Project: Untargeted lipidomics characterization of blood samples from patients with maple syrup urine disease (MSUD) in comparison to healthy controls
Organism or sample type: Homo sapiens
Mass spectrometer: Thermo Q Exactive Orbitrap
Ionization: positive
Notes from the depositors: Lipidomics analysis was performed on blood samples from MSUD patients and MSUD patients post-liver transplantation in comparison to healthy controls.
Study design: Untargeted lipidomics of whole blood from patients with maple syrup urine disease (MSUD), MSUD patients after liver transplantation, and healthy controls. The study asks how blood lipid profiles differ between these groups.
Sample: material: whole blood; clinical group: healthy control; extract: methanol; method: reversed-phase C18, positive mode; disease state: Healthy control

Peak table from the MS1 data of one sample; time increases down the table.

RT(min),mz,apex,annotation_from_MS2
3.58,836.7696,7.8e6,
3.58,944.8623,2.9e6,
3.58,958.8785,1.8e6,
3.58,950.8157,1.6e6,
3.58,915.8122,1.6e6,
3.58,932.8622,1.6e6,
3.58,601.5190,8.5e5,
3.58,211.1936,6.8e5,
3.58,895.7131,6.6e5,
3.58,970.8771,5.6e5,
3.58,941.8250,5.2e5,
3.58,984.8919,4.3e5,
3.61,369.3516,1.9e7,C27H45+
3.61,666.6182,1.4e7,
3.61,888.8002,4.7e6,
3.61,577.5190,2.7e6,
3.61,1317.2131,1.7e6,
3.61,603.5346,1.5e6,
3.61,515.4249,1.4e6,
3.61,225.2092,1.4e6,
3.61,920.8615,1.4e6,
3.61,501.4084,1.3e6,
3.61,952.8301,1.3e6,
3.61,934.8756,1.0e6,
3.61,239.2248,9.5e5,
3.61,529.4400,8.4e5,
3.61,487.3929,7.4e5,
3.61,551.5032,5.2e5,
3.61,914.8157,4.9e5,
3.63,877.8039,1.0e8,
3.63,902.8156,7.3e7,TG 54:3; C57H104O6 [M+NH4]+
3.63,852.7926,9.2e6,
3.63,864.7989,6.0e6,TG 51:1; C54H102O6 [M+NH4]+
3.63,891.8191,5.2e6,
3.63,928.8294,4.3e6,
3.63,946.8785,3.2e6,C60H116NO6+
3.63,917.8292,2.2e6,
3.63,960.8939,2.2e6,
3.63,972.8940,1.1e6,
3.63,897.7300,1.1e6,
3.63,183.1858,7.2e5,C11H23N2+
3.63,986.9100,6.2e5,
3.63,881.7565,4.9e5,
3.63,155.1545,4.8e5,
3.63,923.7451,4.8e5,
3.65,904.8292,4.3e7,
3.65,930.8462,3.4e6,
3.65,1319.2321,1.5e6,
3.65,169.1701,6.5e5,C10H21N2+
3.65,988.9238,4.4e5,
3.65,925.7594,4.3e5,
3.78,256.2637,1.0e6,
3.78,284.2951,6.2e5,
4.76,161.0448,5.6e5,C6H9O5+
4.78,345.0799,8.0e5,
4.78,203.1132,4.6e5,
4.78,263.1708,4.6e5,
4.78,132.1386,4.3e5,
4.78,244.1400,4.1e5,
4.78,184.0823,4.1e5,
4.85,277.1762,2.4e6,
